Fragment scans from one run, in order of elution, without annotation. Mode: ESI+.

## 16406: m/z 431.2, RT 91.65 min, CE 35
# Major
247.4; 284.0; 311.4; 331.0; 397.6; 414.6
# Dominant
157.1; 230.7; 242.2; 309.4; 312.3; 343.2; 375.3; 413.2

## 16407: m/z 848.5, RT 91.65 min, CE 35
# Trace
373.2; 441.1; 463.0; 522.8; 685.8; 715.8; 724.8; 743.1
# Minor
312.9; 371.2; 439.1; 727.3; 792.2
# Dominant
831.2

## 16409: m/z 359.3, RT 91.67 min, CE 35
# Trace
187.1; 191.1; 247.3; 253.4; 266.3; 267.4; 296.0; 315.3; 323.3; 341.9; 345.1
# Minor
265.2
# Major
251.3
# Dominant
341.3

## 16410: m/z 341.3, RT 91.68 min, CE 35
# Trace
133.1; 135.1; 169.0; 172.9; 183.1; 223.3; 247.2; 273.4; 287.0; 295.1; 305.3; 313.3; 324.6
# Dominant
323.4

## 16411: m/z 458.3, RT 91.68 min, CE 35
# Minor
176.9; 427.2
# Major
144.3; 265.1; 336.4; 388.4; 396.4; 401.4; 417.7; 440.3
# Dominant
449.8

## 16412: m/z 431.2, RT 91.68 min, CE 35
# Major
209.0; 213.3; 287.0; 309.2; 314.8; 321.1; 325.2; 343.5; 374.3; 382.3; 403.0; 412.6
# Dominant
397.4; 413.3

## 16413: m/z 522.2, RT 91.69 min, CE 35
# Trace
492.0
# Minor
193.4; 269.3; 271.3; 294.3; 365.0; 419.3; 474.6; 496.4; 505.2; 508.2; 509.6
# Dominant
506.1

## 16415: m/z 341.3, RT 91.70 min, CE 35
# Trace
123.5; 143.1; 151.0; 159.1; 169.2; 179.3; 187.1; 210.5; 213.3; 245.7; 247.3; 305.3
# Minor
183.2
# Dominant
323.4

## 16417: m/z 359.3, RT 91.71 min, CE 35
# Trace
213.4; 233.0; 247.3; 268.0; 277.4; 310.1; 315.3; 323.3; 342.1
# Minor
265.3
# Major
251.3
# Dominant
341.3

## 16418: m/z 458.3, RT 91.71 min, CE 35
# Major
147.2; 279.2; 285.4; 315.2; 423.1; 427.2; 439.5; 441.4
# Dominant
153.1; 221.2; 253.3; 409.2; 414.6; 440.3

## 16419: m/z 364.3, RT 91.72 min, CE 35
# Minor
141.1; 147.0; 177.3; 213.0; 250.1; 311.8; 319.8; 328.6
# Major
241.0; 275.3; 323.1; 332.8
# Dominant
346.2; 347.2

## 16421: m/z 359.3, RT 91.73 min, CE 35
# Trace
159.2; 165.3; 173.0; 189.1; 233.2; 239.6; 315.3
# Minor
135.1; 195.1; 264.5; 265.4; 323.2
# Major
251.3
# Dominant
341.3

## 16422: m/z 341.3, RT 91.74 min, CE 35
# Trace
120.9; 135.0; 143.0; 159.0; 169.0; 173.0; 210.9; 247.3; 295.2; 299.2; 304.8; 305.5; 313.4
# Dominant
323.2

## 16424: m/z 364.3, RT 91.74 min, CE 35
# Minor
124.7; 191.3; 329.1; 334.7
# Major
141.0
# Dominant
346.0; 346.8

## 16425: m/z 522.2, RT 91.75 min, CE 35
# Trace
329.3; 476.8
# Minor
380.1; 419.4; 421.5; 486.5
# Dominant
506.1

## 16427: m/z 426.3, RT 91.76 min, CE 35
# Major
149.0; 273.8; 291.4; 332.2; 341.3; 354.3; 370.1; 385.5; 391.5; 398.1; 408.2; 409.0
# Dominant
339.4; 382.6

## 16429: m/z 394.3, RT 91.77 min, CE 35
# Major
141.0; 257.4; 268.0; 297.0; 317.8; 326.7; 334.5; 351.6; 363.5
# Dominant
137.1; 185.0; 358.9; 359.6; 377.2

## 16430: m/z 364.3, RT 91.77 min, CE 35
# Major
110.9; 116.8; 173.0; 181.1; 240.1; 241.0; 315.2; 318.9; 329.1
# Dominant
112.9; 269.1; 305.7; 346.3; 347.1

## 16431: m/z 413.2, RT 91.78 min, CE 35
# Minor
199.0; 232.2; 235.2; 248.3; 277.4; 301.3; 313.3; 325.2; 340.0; 341.3; 353.1; 355.4; 377.4
# Dominant
395.4

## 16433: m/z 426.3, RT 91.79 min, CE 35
# Minor
132.9; 197.3; 265.6; 267.2; 277.3; 315.3; 334.4; 339.5; 379.5; 396.2
# Major
281.1; 357.5; 390.9
# Dominant
408.2

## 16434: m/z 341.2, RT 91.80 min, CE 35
# Trace
109.1; 123.2; 131.1; 143.9; 163.0; 169.1; 211.2; 247.3; 281.3; 326.3
# Minor
249.3; 301.2; 307.3
# Dominant
325.3

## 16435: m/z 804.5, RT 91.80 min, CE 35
# Trace
662.4
# Minor
317.0; 373.4; 501.5; 589.2; 595.2; 611.2; 677.7; 729.7; 743.2; 745.3; 758.6; 768.5
# Dominant
787.2

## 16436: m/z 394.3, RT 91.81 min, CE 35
# Minor
173.0; 184.6; 264.3; 285.0; 344.7; 351.7; 352.6; 356.3; 359.2; 363.2; 385.0
# Major
156.9; 377.3
# Dominant
376.3

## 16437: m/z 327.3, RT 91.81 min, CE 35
# Trace
228.2; 257.1; 272.4; 278.5
# Minor
158.0; 196.1; 214.1; 254.3; 279.2; 293.1; 296.5; 297.3; 310.9
# Dominant
310.2

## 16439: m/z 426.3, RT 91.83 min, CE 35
# Major
158.7; 255.1; 389.9; 408.2; 409.0
# Dominant
122.8; 227.1; 273.0; 298.2; 315.3; 330.3; 339.6; 371.0; 390.8

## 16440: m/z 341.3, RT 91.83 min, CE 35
# Trace
152.9; 170.3; 173.8; 187.2; 188.9; 225.4; 249.1; 255.1; 259.0; 308.2
# Minor
247.3; 301.2; 307.2
# Dominant
325.3

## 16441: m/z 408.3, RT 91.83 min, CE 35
# Minor
174.8; 185.1; 253.2; 309.3; 377.4
# Major
129.1; 203.7; 267.3; 286.9; 318.9; 358.7; 380.5
# Dominant
390.2; 391.1

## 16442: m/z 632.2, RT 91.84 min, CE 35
# Minor
193.3; 578.4; 585.8; 587.1
# Major
197.0; 325.1; 477.2; 527.6; 595.9; 613.6
# Dominant
517.0; 534.5; 614.7

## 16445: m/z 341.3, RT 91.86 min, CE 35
# Trace
119.1; 137.4; 169.0; 187.2; 239.1; 283.2; 294.0
# Minor
108.7; 197.2; 227.1; 249.3; 301.4; 307.4
# Dominant
325.2

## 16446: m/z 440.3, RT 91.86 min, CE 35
# Minor
404.9
# Major
145.0; 215.0; 357.3; 391.4; 398.1; 399.5; 410.7
# Dominant
261.1; 422.3; 423.3

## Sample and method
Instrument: LTQ-FT (Thermo Fisher Scientific)
Sample: a blank or control run
Data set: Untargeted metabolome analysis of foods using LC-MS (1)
